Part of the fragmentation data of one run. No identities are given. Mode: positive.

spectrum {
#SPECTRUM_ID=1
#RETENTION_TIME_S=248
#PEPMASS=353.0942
|Product m/z|Intensity|
|---:|---:|
|136.9283|872|
|179.9759|692|
|184.0562|979|
|201.0799|681|
|263.0614|745|
|274.9101|819|
|292.9110|1000|
|307.8865|734|
|311.0662|713|
|335.0361|862|
}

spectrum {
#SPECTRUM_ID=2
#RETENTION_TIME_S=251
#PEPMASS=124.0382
|Product m/z|Intensity|
|---:|---:|
|89.0703|456|
|121.9629|447|
|124.0409|1000|
}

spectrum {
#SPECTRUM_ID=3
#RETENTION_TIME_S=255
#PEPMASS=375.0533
|Product m/z|Intensity|
|---:|---:|
|158.0777|1000|
|190.0962|662|
|201.0683|703|
|204.9696|716|
|274.9954|730|
|291.0508|649|
|296.8839|649|
|339.3698|784|
|357.0547|757|
|372.9693|838|
}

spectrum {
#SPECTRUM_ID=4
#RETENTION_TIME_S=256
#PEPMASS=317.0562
|Product m/z|Intensity|
|---:|---:|
|185.0467|302|
|213.0450|866|
|217.0069|282|
|221.9322|262|
|231.0544|589|
|249.0698|297|
|271.0428|376|
|291.0543|277|
|315.0794|664|
|317.0593|1000|
}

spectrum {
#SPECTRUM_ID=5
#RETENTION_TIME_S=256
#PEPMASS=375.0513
|Product m/z|Intensity|
|---:|---:|
|134.8751|473|
|138.9068|473|
|189.0204|464|
|257.0726|455|
|269.0693|455|
|310.1022|527|
|357.0361|718|
|365.0893|446|
|372.7929|464|
|375.0503|1000|
}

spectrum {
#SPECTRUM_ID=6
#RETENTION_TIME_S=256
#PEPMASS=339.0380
|Product m/z|Intensity|
|---:|---:|
|136.9382|534|
|159.0543|495|
|176.0335|543|
|219.0504|602|
|220.0787|515|
|237.1161|505|
|241.0145|524|
|253.0377|495|
|285.9678|505|
|339.0364|1000|
}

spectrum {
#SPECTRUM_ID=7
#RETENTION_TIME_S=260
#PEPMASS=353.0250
|Product m/z|Intensity|
|---:|---:|
|74.0843|325|
|148.0614|382|
|156.0293|369|
|174.0891|325|
|192.0669|401|
|296.7160|338|
|306.0012|344|
|344.9050|395|
|350.0051|318|
|353.0264|1000|
}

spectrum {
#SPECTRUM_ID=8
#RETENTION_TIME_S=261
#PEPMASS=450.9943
|Product m/z|Intensity|
|---:|---:|
|105.1051|504|
|164.0940|469|
|251.9840|451|
|345.0010|451|
|351.9533|460|
|353.0254|1000|
|354.0417|558|
|358.0639|478|
|359.0278|558|
|371.0398|575|
}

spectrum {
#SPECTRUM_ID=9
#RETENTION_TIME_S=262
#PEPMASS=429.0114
|Product m/z|Intensity|
|---:|---:|
|181.0655|189|
|199.0713|203|
|225.0551|196|
|240.9402|133|
|269.0425|257|
|305.0668|225|
|331.0458|1000|
|349.0635|404|
|349.1685|138|
|429.0145|337|
}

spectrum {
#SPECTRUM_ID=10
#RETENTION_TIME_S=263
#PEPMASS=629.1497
|Product m/z|Intensity|
|---:|---:|
|221.0974|450|
|293.1168|395|
|315.0771|1000|
|316.0753|426|
|450.0908|395|
|453.8955|419|
|458.9976|395|
|534.1147|411|
|549.9981|395|
|562.9818|403|
}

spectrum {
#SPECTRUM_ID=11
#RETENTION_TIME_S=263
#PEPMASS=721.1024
|Product m/z|Intensity|
|---:|---:|
|293.0987|683|
|315.0793|457|
|316.0919|530|
|331.0460|738|
|429.0162|1000|
|430.0242|463|
|509.9173|439|
|571.9579|415|
|623.1362|963|
|624.1189|433|
}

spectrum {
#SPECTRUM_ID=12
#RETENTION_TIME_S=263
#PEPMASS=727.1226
|Product m/z|Intensity|
|---:|---:|
|160.0594|477|
|208.0470|238|
|293.1006|366|
|294.1055|213|
|315.0788|1000|
|316.0924|289|
|337.0594|698|
|339.0417|353|
|629.1401|489|
|630.1502|302|
}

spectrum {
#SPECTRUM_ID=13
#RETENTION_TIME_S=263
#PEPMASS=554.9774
|Product m/z|Intensity|
|---:|---:|
|272.0684|282|
|293.1086|407|
|315.0753|1000|
|339.0336|378|
|353.0247|316|
|376.9470|311|
|394.8353|299|
|434.1989|328|
|454.9764|333|
|489.9448|288|
}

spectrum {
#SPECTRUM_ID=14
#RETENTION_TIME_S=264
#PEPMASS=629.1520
|Product m/z|Intensity|
|---:|---:|
|161.0668|524|
|264.9428|457|
|293.1014|924|
|315.0842|1000|
|337.0587|457|
|347.0059|448|
|414.7694|562|
|424.4554|467|
|450.8338|486|
|451.1379|476|
}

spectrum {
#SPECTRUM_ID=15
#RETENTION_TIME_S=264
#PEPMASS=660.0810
|Product m/z|Intensity|
|---:|---:|
|169.8416|195|
|225.0593|207|
|293.0953|211|
|315.0818|1000|
|353.0283|458|
|429.0177|390|
|450.9878|506|
|466.9597|279|
|499.8626|207|
|562.9350|215|
}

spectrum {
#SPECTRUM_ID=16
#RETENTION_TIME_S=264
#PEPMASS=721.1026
|Product m/z|Intensity|
|---:|---:|
|287.0528|579|
|293.1033|186|
|305.0585|241|
|315.0839|189|
|331.0429|1000|
|332.0621|172|
|429.0209|238|
|609.1588|175|
|623.1287|776|
|624.1388|275|
}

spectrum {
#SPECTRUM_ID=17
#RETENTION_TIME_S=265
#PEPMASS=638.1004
|Product m/z|Intensity|
|---:|---:|
|99.0428|141|
|132.0675|129|
|160.0607|843|
|293.0992|1000|
|294.0973|211|
|315.0767|192|
|349.0213|325|
|415.2111|119|
|487.9755|129|
|500.7791|129|
}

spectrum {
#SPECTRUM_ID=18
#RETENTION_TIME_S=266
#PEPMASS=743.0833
|Product m/z|Intensity|
|---:|---:|
|161.0618|559|
|293.0978|874|
|315.0789|712|
|316.0799|622|
|372.0522|496|
|450.9843|739|
|628.9109|802|
|643.6772|487|
|647.0950|1000|
|648.1092|514|
}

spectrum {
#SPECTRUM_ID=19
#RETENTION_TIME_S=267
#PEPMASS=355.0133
|Product m/z|Intensity|
|---:|---:|
|112.1001|456|
|114.0624|509|
|131.0075|465|
|194.0038|482|
|201.0860|746|
|202.1046|605|
|266.9470|482|
|267.0270|491|
|308.0223|518|
|355.0117|1000|
}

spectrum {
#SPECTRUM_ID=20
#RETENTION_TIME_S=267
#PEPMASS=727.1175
|Product m/z|Intensity|
|---:|---:|
|265.1081|312|
|289.0868|277|
|293.1016|431|
|315.0791|1000|
|316.0822|421|
|333.0454|282|
|335.0286|277|
|337.0579|544|
|629.1483|609|
|677.0728|282|
}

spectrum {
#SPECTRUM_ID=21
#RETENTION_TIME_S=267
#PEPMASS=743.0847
|Product m/z|Intensity|
|---:|---:|
|132.0679|219|
|160.0583|264|
|186.8777|236|
|296.8533|211|
|315.0815|374|
|316.0718|342|
|353.0249|1000|
|625.0127|232|
|645.1101|585|
|647.1023|272|
}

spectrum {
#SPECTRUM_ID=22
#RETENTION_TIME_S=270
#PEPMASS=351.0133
|Product m/z|Intensity|
|---:|---:|
|113.0749|517|
|168.9989|598|
|214.9264|517|
|239.9908|517|
|243.0238|524|
|250.0751|541|
|261.0421|672|
|273.0436|680|
|305.0287|746|
|349.0138|1000|
}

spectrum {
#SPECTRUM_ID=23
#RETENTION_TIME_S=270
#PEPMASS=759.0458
|Product m/z|Intensity|
|---:|---:|
|53.0030|329|
|160.0666|533|
|272.1441|434|
|293.1022|335|
|315.0806|987|
|330.1078|322|
|528.0848|316|
|661.0886|1000|
|662.1019|335|
|757.0115|362|
}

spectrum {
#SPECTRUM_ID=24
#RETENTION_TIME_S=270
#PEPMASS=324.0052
|Product m/z|Intensity|
|---:|---:|
|145.9616|522|
|164.9876|559|
|185.0366|640|
|186.0224|522|
|199.0407|522|
|203.0068|549|
|212.0327|549|
|244.0710|541|
|289.0495|631|
|317.0638|1000|
}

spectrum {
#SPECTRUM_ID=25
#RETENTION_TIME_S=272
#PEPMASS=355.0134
|Product m/z|Intensity|
|---:|---:|
|132.0657|1000|
|159.0614|530|
|201.0909|470|
|203.9683|477|
|266.0211|497|
|272.0603|914|
|309.0052|556|
|322.9793|497|
|353.0273|537|
|353.0920|702|
}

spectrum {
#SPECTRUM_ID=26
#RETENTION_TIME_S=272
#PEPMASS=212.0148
|Product m/z|Intensity|
|---:|---:|
|133.9816|330|
|136.0713|238|
|137.0891|260|
|163.0332|291|
|166.0283|493|
|167.0052|264|
|167.9444|264|
|175.0315|1000|
|188.9784|317|
|189.0075|251|
}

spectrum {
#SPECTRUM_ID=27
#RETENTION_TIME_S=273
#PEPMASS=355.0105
|Product m/z|Intensity|
|---:|---:|
|161.0228|461|
|261.9503|477|
|264.9324|516|
|269.0196|461|
|272.0680|446|
|294.9918|654|
|296.9483|438|
|353.0145|1000|
|353.1085|838|
|355.0067|615|
}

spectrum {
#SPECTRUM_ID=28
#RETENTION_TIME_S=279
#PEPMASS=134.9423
|Product m/z|Intensity|
|---:|---:|
|51.0525|485|
|95.0665|587|
|106.9615|454|
|110.9747|381|
|115.9667|1000|
|116.9260|330|
|119.0383|660|
|120.0188|196|
|124.9741|845|
}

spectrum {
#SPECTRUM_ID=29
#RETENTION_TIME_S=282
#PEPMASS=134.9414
|Product m/z|Intensity|
|---:|---:|
|94.9984|381|
|97.9553|741|
|106.9624|324|
|110.9715|367|
|116.9279|281|
|119.0451|374|
|123.9827|302|
|124.9966|468|
|133.0752|317|
|134.9450|1000|
}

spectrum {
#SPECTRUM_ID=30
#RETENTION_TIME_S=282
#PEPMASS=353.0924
|Product m/z|Intensity|
|---:|---:|
|165.9485|345|
|260.0043|350|
|264.9784|322|
|268.0102|339|
|272.0664|537|
|290.0016|384|
|300.9681|333|
|312.0121|401|
|328.4009|384|
|353.0904|1000|
}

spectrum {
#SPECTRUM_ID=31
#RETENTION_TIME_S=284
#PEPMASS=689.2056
|Product m/z|Intensity|
|---:|---:|
|399.9801|617|
|446.2050|627|
|482.9712|627|
|508.8824|575|
|516.9343|691|
|588.2982|638|
|595.0502|585|
|596.6180|617|
|669.9705|585|
|689.1978|1000|
}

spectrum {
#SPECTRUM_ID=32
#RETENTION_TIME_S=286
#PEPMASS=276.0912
|Product m/z|Intensity|
|---:|---:|
|140.9859|1000|
|167.0166|623|
|210.0477|613|
|212.9220|585|
|216.9455|727|
|234.9567|585|
|239.0129|538|
|242.0306|547|
|248.9473|557|
|274.0971|547|
}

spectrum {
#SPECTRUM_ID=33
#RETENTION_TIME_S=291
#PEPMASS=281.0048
|Product m/z|Intensity|
|---:|---:|
|169.9840|578|
|173.0098|750|
|198.9813|595|
|212.0151|905|
|216.9966|862|
|221.0176|733|
|234.9835|586|
|235.0505|1000|
|243.0285|561|
|263.0139|672|
}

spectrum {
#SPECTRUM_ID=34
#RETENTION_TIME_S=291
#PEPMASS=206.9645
|Product m/z|Intensity|
|---:|---:|
|133.0109|562|
|152.9720|552|
|156.9372|583|
|163.0386|573|
|164.9714|781|
|166.9632|573|
|168.9925|552|
|180.9452|1000|
|184.9660|833|
|198.9591|646|
}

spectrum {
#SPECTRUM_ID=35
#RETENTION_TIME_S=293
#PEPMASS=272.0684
|Product m/z|Intensity|
|---:|---:|
|174.9916|1000|
|182.0111|468|
|204.0309|461|
|205.0245|440|
|209.9670|496|
|232.0025|475|
|239.9255|468|
|258.9117|511|
|266.9974|440|
|272.0704|674|
}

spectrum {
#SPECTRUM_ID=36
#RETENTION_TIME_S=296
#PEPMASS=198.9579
|Product m/z|Intensity|
|---:|---:|
|100.9914|653|
|110.9994|642|
|120.9546|631|
|128.9826|621|
|134.9406|674|
|138.1342|621|
|159.0104|1000|
|159.0414|610|
|167.9909|631|
|174.9688|979|
}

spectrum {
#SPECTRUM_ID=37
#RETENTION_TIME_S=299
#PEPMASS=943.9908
|Product m/z|Intensity|
|---:|---:|
|215.0225|514|
|413.1674|367|
|416.0908|376|
|464.1457|431|
|752.3954|358|
|754.6085|413|
|799.3921|449|
|834.4449|495|
|943.9800|1000|
|943.9956|716|
}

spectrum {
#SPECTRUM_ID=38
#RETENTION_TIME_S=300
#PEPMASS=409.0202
|Product m/z|Intensity|
|---:|---:|
|215.0149|1000|
|216.0168|199|
|229.0325|213|
|234.9958|180|
|255.0023|171|
|301.0175|282|
|321.0159|441|
|348.9940|219|
|372.9846|169|
|409.0219|321|
}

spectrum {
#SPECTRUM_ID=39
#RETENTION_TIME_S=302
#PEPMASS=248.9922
|Product m/z|Intensity|
|---:|---:|
|110.9890|626|
|118.0097|659|
|125.0388|626|
|130.0532|681|
|133.9759|1000|
|154.0856|648|
|162.0195|736|
|166.0381|637|
|174.0419|802|
|194.9047|648|
}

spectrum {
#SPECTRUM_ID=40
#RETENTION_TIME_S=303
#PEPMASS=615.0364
|Product m/z|Intensity|
|---:|---:|
|143.0025|116|
|187.9883|105|
|205.0081|176|
|267.0016|167|
|327.0025|109|
|336.0007|111|
|401.4653|107|
|423.0073|1000|
|423.4992|120|
|424.0110|120|
}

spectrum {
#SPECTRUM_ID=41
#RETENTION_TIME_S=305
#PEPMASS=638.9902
|Product m/z|Intensity|
|---:|---:|
|277.9565|247|
|288.9840|228|
|345.0525|235|
|435.4834|220|
|444.9865|1000|
|445.9887|351|
|449.0615|262|
|450.0523|224|
|540.7057|255|
|542.4827|255|
}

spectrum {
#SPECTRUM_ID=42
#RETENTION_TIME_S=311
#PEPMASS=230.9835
|Product m/z|Intensity|
|---:|---:|
|126.9686|279|
|134.0036|302|
|153.0149|314|
|157.0073|291|
|167.0751|349|
|180.0034|399|
|189.0060|1000|
|191.0018|442|
|200.0069|275|
|212.0144|516|
}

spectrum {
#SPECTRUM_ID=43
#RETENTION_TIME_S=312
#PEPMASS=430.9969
|Product m/z|Intensity|
|---:|---:|
|113.0432|178|
|132.9844|344|
|159.1197|183|
|191.0325|180|
|205.9646|158|
|236.9975|1000|
|237.1622|156|
|242.0345|180|
|336.9897|164|
|409.0193|188|
}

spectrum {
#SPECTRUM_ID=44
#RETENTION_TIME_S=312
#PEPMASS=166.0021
|Product m/z|Intensity|
|---:|---:|
|57.0184|680|
|92.9955|769|
|101.9993|705|
|110.9976|705|
|113.8480|731|
|115.9961|692|
|122.9797|846|
|124.9958|705|
|140.9864|1000|
|143.0130|833|
}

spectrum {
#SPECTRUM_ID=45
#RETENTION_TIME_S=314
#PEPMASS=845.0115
|Product m/z|Intensity|
|---:|---:|
|215.0141|664|
|402.9375|794|
|407.0391|617|
|446.9921|691|
|449.4970|589|
|460.9686|682|
|464.9662|654|
|465.9533|851|
|556.9669|1000|
|557.9742|589|
}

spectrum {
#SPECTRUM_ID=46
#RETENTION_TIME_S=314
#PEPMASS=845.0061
|Product m/z|Intensity|
|---:|---:|
|215.0136|1000|
|364.9489|428|
|383.9359|460|
|460.9486|553|
|460.9783|428|
|462.9479|572|
|464.9688|401|
|552.4919|395|
|653.0004|572|
|657.0007|447|
}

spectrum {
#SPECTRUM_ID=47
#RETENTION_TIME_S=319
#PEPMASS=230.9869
|Product m/z|Intensity|
|---:|---:|
|115.0069|242|
|144.0091|362|
|146.0044|321|
|156.9982|300|
|158.9937|293|
|179.9998|246|
|189.0044|1000|
|191.0004|321|
|212.0069|556|
|229.1481|263|
}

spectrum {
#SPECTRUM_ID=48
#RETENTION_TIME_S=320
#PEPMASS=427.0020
|Product m/z|Intensity|
|---:|---:|
|118.9835|320|
|147.0267|343|
|172.9859|309|
|175.0249|383|
|203.9711|314|
|234.9930|491|
|236.9968|1000|
|251.1161|320|
|253.0040|371|
|390.9908|366|
}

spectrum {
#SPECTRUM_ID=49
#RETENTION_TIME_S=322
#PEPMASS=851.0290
|Product m/z|Intensity|
|---:|---:|
|215.0161|683|
|327.0003|516|
|446.9577|563|
|464.9598|1000|
|469.9059|500|
|471.0030|714|
|559.9727|587|
|656.9930|722|
|659.0134|580|
|660.9767|968|
}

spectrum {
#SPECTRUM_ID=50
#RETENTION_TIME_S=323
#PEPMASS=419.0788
|Product m/z|Intensity|
|---:|---:|
|98.9755|403|
|228.0914|427|
|230.9896|669|
|248.9946|411|
|317.0210|726|
|327.0019|419|
|329.0862|411|
|335.0103|419|
|336.0024|1000|
|355.1092|427|
}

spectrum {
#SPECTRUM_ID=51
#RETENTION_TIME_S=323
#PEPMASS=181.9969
|Product m/z|Intensity|
|---:|---:|
|103.0099|549|
|104.9076|615|
|115.9924|593|
|116.9301|593|
|140.9886|1000|
|147.0133|571|
|148.0107|593|
|149.0261|747|
|164.0126|561|
|180.0238|681|
}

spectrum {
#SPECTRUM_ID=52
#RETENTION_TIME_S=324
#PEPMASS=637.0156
|Product m/z|Intensity|
|---:|---:|
|158.9890|583|
|164.0915|565|
|185.9572|546|
|188.9472|574|
|214.0322|537|
|234.9683|565|
|364.9979|574|
|442.9738|1000|
|446.9736|917|
|478.9664|676|
}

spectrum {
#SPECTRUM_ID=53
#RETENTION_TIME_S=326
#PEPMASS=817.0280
|Product m/z|Intensity|
|---:|---:|
|338.9777|411|
|356.9830|324|
|409.0096|398|
|431.0010|1000|
|434.9843|693|
|530.0135|531|
|531.0047|801|
|531.4951|689|
|531.9995|374|
|625.9881|382|
}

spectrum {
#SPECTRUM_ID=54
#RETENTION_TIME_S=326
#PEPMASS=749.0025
|Product m/z|Intensity|
|---:|---:|
|147.0276|542|
|176.0254|505|
|193.0393|1000|
|318.9957|888|
|357.9735|505|
|360.9934|551|
|398.9273|701|
|416.0133|607|
|424.0005|551|
|464.0939|925|
}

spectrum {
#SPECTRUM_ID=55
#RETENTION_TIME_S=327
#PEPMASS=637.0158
|Product m/z|Intensity|
|---:|---:|
|228.9595|278|
|248.9499|363|
|251.9930|335|
|252.1508|283|
|366.9503|311|
|442.9678|1000|
|443.0307|269|
|444.9679|321|
|446.9770|410|
|449.0430|325|
}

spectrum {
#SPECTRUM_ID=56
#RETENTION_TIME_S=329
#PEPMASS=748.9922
|Product m/z|Intensity|
|---:|---:|
|193.0332|526|
|272.0550|557|
|302.1072|546|
|324.0060|557|
|458.0605|629|
|461.0187|1000|
|462.0525|701|
|464.0807|567|
|469.9928|639|
|559.0065|536|
}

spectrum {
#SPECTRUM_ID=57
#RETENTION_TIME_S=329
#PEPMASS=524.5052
|Product m/z|Intensity|
|---:|---:|
|160.9732|492|
|212.9802|403|
|246.0316|507|
|331.9907|470|
|334.0443|425|
|334.9787|1000|
|337.0472|403|
|365.0925|425|
|423.0157|620|
|507.4795|448|
}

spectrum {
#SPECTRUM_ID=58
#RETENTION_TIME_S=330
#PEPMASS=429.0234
|Product m/z|Intensity|
|---:|---:|
|98.9697|307|
|129.0214|688|
|144.1465|261|
|147.0282|422|
|216.9784|757|
|234.9947|293|
|236.9964|1000|
|246.0948|261|
|252.9767|266|
|257.0284|261|
}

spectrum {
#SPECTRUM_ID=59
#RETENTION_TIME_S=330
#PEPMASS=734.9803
|Product m/z|Intensity|
|---:|---:|
|134.9469|530|
|213.9570|539|
|310.9647|557|
|320.9849|574|
|449.1042|530|
|452.0149|539|
|452.9937|713|
|539.9918|696|
|542.5496|557|
|545.4896|1000|
}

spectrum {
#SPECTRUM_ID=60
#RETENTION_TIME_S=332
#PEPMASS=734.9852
|Product m/z|Intensity|
|---:|---:|
|236.1466|545|
|267.9518|609|
|347.9736|782|
|353.0877|964|
|362.9591|600|
|364.9824|573|
|427.4658|655|
|442.0450|627|
|449.4765|545|
|545.9891|1000|
}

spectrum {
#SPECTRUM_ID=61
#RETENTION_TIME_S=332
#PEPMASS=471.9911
|Product m/z|Intensity|
|---:|---:|
|198.0965|458|
|212.0125|442|
|215.9859|450|
|225.9523|633|
|252.0885|458|
|277.0405|475|
|278.0412|1000|
|278.1106|517|
|352.0433|450|
|373.0580|467|
}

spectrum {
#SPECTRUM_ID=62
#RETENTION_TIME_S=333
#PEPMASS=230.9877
|Product m/z|Intensity|
|---:|---:|
|102.0011|317|
|106.9930|328|
|111.0025|317|
|134.0057|532|
|144.0124|387|
|166.0073|360|
|181.9978|484|
|189.0069|753|
|212.0093|1000|
|229.1518|452|
}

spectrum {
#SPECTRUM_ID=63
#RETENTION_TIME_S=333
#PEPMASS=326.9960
|Product m/z|Intensity|
|---:|---:|
|127.0501|462|
|134.0587|378|
|136.0642|370|
|137.0451|361|
|144.9805|378|
|161.0137|386|
|172.1503|412|
|203.0297|370|
|215.0106|1000|
|248.9942|420|
}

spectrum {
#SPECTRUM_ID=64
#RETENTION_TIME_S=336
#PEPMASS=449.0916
|Product m/z|Intensity|
|---:|---:|
|193.0657|468|
|238.1226|460|
|255.0587|452|
|257.0628|1000|
|259.0774|476|
|260.1196|460|
|284.1010|492|
|310.1614|508|
|352.0655|476|
|417.1497|452|
}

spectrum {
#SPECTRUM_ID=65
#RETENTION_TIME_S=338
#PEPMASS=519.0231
|Product m/z|Intensity|
|---:|---:|
|323.0550|619|
|324.1277|432|
|325.0409|511|
|325.1042|506|
|326.9941|909|
|329.0533|420|
|330.0509|472|
|336.0004|653|
|423.0070|1000|
|423.5097|631|
}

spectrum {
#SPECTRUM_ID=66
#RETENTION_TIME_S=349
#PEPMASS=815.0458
|Product m/z|Intensity|
|---:|---:|
|256.9761|183|
|412.9853|304|
|429.9913|205|
|430.9943|894|
|431.9959|215|
|449.0028|385|
|530.5131|159|
|622.0218|289|
|623.0203|1000|
|624.0188|170|
}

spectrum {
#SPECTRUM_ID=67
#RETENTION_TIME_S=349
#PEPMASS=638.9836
|Product m/z|Intensity|
|---:|---:|
|97.0285|372|
|139.0426|346|
|259.9720|410|
|290.1082|404|
|349.0383|442|
|349.6792|353|
|352.0722|756|
|368.0818|397|
|446.9760|1000|
|449.0995|353|
}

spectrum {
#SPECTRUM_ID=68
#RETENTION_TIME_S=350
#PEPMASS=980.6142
|Product m/z|Intensity|
|---:|---:|
|135.0043|219|
|308.0189|1000|
|309.0207|201|
|310.0143|197|
|404.0342|803|
|405.0518|223|
|486.0178|201|
|500.0453|1000|
|535.4941|216|
|596.1113|346|
}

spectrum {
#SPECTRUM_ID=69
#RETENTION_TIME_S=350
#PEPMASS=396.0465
|Product m/z|Intensity|
|---:|---:|
|109.9711|513|
|129.0216|701|
|139.0045|1000|
|139.9999|530|
|186.0737|684|
|201.0287|513|
|201.0710|539|
|205.0720|513|
|389.0200|496|
|393.0598|521|
}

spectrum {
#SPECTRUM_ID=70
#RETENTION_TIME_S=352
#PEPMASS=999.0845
|Product m/z|Intensity|
|---:|---:|
|138.9983|192|
|193.0384|199|
|407.0430|217|
|423.0079|1000|
|423.0548|203|
|428.8711|227|
|524.0005|213|
|615.0328|906|
|616.0453|290|
|619.0320|196|
}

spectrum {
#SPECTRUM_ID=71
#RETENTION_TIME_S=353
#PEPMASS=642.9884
|Product m/z|Intensity|
|---:|---:|
|143.0146|344|
|206.0159|458|
|212.0125|350|
|256.0570|401|
|351.0650|344|
|353.0963|369|
|356.9963|1000|
|357.0417|414|
|358.0433|822|
|448.9766|395|
}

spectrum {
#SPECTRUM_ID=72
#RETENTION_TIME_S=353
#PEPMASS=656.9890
|Product m/z|Intensity|
|---:|---:|
|129.0193|684|
|175.0213|716|
|193.0385|1000|
|278.0476|653|
|338.0271|695|
|367.9865|653|
|463.5507|705|
|464.9644|937|
|469.0425|884|
|469.9947|758|
}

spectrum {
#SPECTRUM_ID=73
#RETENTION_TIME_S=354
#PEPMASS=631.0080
|Product m/z|Intensity|
|---:|---:|
|147.0250|212|
|160.9759|343|
|175.0244|217|
|264.9546|173|
|332.9925|168|
|437.0179|338|
|438.9774|1000|
|439.9834|163|
|440.9892|657|
|442.9802|205|
}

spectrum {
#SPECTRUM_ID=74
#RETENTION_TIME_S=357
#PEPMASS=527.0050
|Product m/z|Intensity|
|---:|---:|
|193.0356|411|
|201.9798|411|
|221.9821|434|
|230.1105|434|
|242.9659|457|
|273.0661|419|
|288.1606|442|
|331.9978|1000|
|334.9743|713|
|423.0030|620|
}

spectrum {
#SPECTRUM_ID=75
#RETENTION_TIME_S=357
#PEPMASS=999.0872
|Product m/z|Intensity|
|---:|---:|
|212.0410|260|
|423.0042|1000|
|484.9792|270|
|519.0148|338|
|612.4583|314|
|615.0301|652|
|616.0236|368|
|619.0405|279|
|619.6541|304|
|710.4470|274|
}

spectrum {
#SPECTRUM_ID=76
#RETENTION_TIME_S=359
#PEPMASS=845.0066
|Product m/z|Intensity|
|---:|---:|
|117.0397|544|
|409.0308|881|
|460.9713|1000|
|464.1070|525|
|464.9662|980|
|543.4938|614|
|557.0015|604|
|652.9777|574|
|654.9442|544|
|656.9856|683|
}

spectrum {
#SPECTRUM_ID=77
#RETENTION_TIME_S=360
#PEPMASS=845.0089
|Product m/z|Intensity|
|---:|---:|
|364.1055|559|
|440.9245|559|
|446.9644|696|
|458.6524|579|
|464.9617|618|
|466.0406|549|
|647.9970|588|
|653.5057|579|
|656.9598|1000|
|656.9926|559|
}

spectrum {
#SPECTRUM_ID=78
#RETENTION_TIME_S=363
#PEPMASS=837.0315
|Product m/z|Intensity|
|---:|---:|
|215.0177|627|
|363.0025|510|
|422.9712|765|
|423.0111|699|
|429.0148|503|
|450.0303|529|
|452.9757|739|
|624.9852|549|
|642.9957|1000|
|645.0073|497|
}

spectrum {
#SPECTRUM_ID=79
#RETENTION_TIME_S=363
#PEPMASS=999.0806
|Product m/z|Intensity|
|---:|---:|
|362.8245|458|
|404.0274|435|
|423.0103|878|
|424.0173|473|
|427.5087|420|
|503.5638|473|
|615.0323|1000|
|616.0406|664|
|619.5281|618|
|807.0366|450|
}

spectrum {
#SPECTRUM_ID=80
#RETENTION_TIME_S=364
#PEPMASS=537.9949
|Product m/z|Intensity|
|---:|---:|
|189.0067|317|
|203.1547|302|
|217.0307|302|
|245.3028|307|
|247.0311|317|
|249.0605|608|
|250.0091|312|
|344.0565|333|
|345.0747|556|
|347.0942|1000|
}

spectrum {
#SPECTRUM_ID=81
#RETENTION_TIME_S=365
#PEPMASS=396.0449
|Product m/z|Intensity|
|---:|---:|
|103.0260|361|
|139.0024|381|
|148.9897|348|
|157.0157|826|
|169.0393|871|
|175.0245|1000|
|201.0132|600|
|203.0574|374|
|205.0153|787|
|237.0917|406|
}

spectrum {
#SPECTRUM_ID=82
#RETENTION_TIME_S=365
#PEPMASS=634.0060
|Product m/z|Intensity|
|---:|---:|
|199.0107|236|
|202.9617|255|
|264.9720|271|
|286.9888|249|
|306.9835|247|
|420.9715|284|
|438.9863|1000|
|440.1169|265|
|440.9818|655|
|442.9770|249|
}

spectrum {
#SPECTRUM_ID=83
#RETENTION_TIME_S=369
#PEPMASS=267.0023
|Product m/z|Intensity|
|---:|---:|
|136.0621|727|
|149.0719|621|
|156.9719|682|
|168.9861|1000|
|189.0091|864|
|197.0674|621|
|216.0146|606|
|221.1061|697|
|242.1545|712|
|253.1118|788|
}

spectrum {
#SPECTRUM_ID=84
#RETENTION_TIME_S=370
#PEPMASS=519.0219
|Product m/z|Intensity|
|---:|---:|
|187.9861|286|
|203.9938|257|
|205.9927|235|
|230.9820|352|
|239.9848|474|
|248.9906|262|
|326.9934|984|
|336.0008|384|
|337.0011|249|
|423.0077|1000|
}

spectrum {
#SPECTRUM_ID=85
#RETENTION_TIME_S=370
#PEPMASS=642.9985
|Product m/z|Intensity|
|---:|---:|
|181.0547|589|
|212.0091|1000|
|236.0696|571|
|334.9841|509|
|336.0148|562|
|352.0555|661|
|352.0947|562|
|355.0634|669|
|427.4874|581|
|449.9671|732|
}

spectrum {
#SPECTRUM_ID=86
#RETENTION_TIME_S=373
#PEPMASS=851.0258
|Product m/z|Intensity|
|---:|---:|
|215.0173|420|
|255.0140|283|
|464.9626|1000|
|466.9777|324|
|564.4555|466|
|583.5248|320|
|656.1323|393|
|657.0074|438|
|658.9923|443|
|660.9775|379|
}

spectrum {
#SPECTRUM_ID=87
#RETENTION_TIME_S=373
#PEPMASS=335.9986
|Product m/z|Intensity|
|---:|---:|
|157.9754|239|
|186.9865|255|
|201.0910|239|
|202.9875|250|
|211.9835|292|
|215.0180|1000|
|232.0273|277|
|241.1319|239|
|248.9879|277|
|316.0552|255|
}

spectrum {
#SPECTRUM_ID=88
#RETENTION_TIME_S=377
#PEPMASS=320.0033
|Product m/z|Intensity|
|---:|---:|
|143.9982|500|
|147.0734|667|
|206.0043|1000|
|226.0657|540|
|232.0089|524|
|234.0152|500|
|256.1359|468|
|295.9972|619|
|304.1424|508|
|318.1499|516|
}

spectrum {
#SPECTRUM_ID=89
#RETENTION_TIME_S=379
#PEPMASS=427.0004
|Product m/z|Intensity|
|---:|---:|
|132.9860|239|
|170.9785|219|
|175.8962|199|
|176.9739|212|
|184.0073|202|
|187.0706|199|
|234.9775|333|
|236.9985|1000|
|328.9896|323|
|393.9746|269|
}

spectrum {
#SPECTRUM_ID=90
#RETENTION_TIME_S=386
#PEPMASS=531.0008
|Product m/z|Intensity|
|---:|---:|
|183.0239|578|
|209.0347|615|
|242.0342|550|
|251.0409|578|
|253.0740|578|
|253.9953|569|
|434.0744|569|
|434.9932|1000|
|444.0093|954|
|455.0991|624|
}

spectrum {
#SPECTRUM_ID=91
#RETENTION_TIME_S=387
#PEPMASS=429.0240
|Product m/z|Intensity|
|---:|---:|
|168.9743|355|
|182.0863|362|
|215.0119|645|
|235.0412|382|
|236.9996|1000|
|238.9718|540|
|256.0434|415|
|349.0011|671|
|396.9636|368|
|415.0297|447|
}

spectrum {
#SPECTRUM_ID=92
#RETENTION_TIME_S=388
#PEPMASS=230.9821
|Product m/z|Intensity|
|---:|---:|
|134.0013|235|
|153.0090|257|
|176.0142|279|
|189.0041|607|
|191.0026|262|
|198.0108|337|
|202.9990|233|
|212.0084|1000|
|221.0137|301|
|229.1527|386|
}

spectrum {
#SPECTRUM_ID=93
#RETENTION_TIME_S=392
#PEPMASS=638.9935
|Product m/z|Intensity|
|---:|---:|
|154.9727|833|
|215.0197|878|
|224.0151|767|
|252.9646|711|
|330.9993|911|
|444.9907|889|
|444.9970|1000|
|446.9564|878|
|449.9717|922|
|450.4664|755|
}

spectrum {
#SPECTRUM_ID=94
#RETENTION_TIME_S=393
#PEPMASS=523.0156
|Product m/z|Intensity|
|---:|---:|
|205.9861|531|
|328.9911|741|
|329.0534|648|
|337.0091|617|
|423.0096|920|
|424.0125|506|
|425.0070|426|
|426.0065|383|
|427.0000|1000|
|427.9896|512|
}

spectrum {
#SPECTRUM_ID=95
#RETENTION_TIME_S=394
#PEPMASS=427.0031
|Product m/z|Intensity|
|---:|---:|
|132.9858|252|
|144.0054|264|
|161.0088|404|
|218.0010|316|
|230.9791|404|
|235.0537|252|
|236.9988|1000|
|326.9987|328|
|340.9903|316|
|425.0073|340|
}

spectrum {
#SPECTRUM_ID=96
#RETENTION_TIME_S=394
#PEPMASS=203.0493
|Product m/z|Intensity|
|---:|---:|
|126.0169|388|
|136.0182|395|
|149.9905|671|
|158.0202|388|
|159.0191|428|
|160.0071|368|
|172.0086|776|
|175.0034|375|
|181.0164|1000|
|184.9672|631|
}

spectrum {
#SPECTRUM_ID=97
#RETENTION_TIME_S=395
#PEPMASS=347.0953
|Product m/z|Intensity|
|---:|---:|
|96.9934|717|
|125.9945|1000|
|127.0054|513|
|185.8542|540|
|191.0102|575|
|205.9929|513|
|217.0390|628|
|248.9901|699|
|319.0704|558|
|347.0919|682|
}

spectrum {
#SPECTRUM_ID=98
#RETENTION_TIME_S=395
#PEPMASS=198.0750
|Product m/z|Intensity|
|---:|---:|
|92.9916|593|
|126.0593|604|
|137.0056|604|
|138.9723|648|
|156.9587|1000|
|162.9574|692|
|162.9904|659|
|164.1118|583|
|174.9741|802|
|186.0359|681|
}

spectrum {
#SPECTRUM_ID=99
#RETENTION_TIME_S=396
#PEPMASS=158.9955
|Product m/z|Intensity|
|---:|---:|
|78.0590|421|
|123.0126|444|
|124.9911|722|
|126.9705|549|
|132.0152|451|
|133.9730|444|
|139.0017|737|
|140.9892|1000|
|143.0168|428|
|144.9830|985|
}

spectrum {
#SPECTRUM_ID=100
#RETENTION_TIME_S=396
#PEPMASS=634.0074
|Product m/z|Intensity|
|---:|---:|
|199.0068|381|
|363.9790|375|
|438.9804|506|
|440.9770|482|
|441.9832|1000|
|442.9728|851|
|442.9819|714|
|444.9883|601|
|450.9892|899|
|534.9969|536|
}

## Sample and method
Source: Mus musculus
Mass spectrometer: maXis
Material: cecum
Title: Autism MIA mouse model 20140808
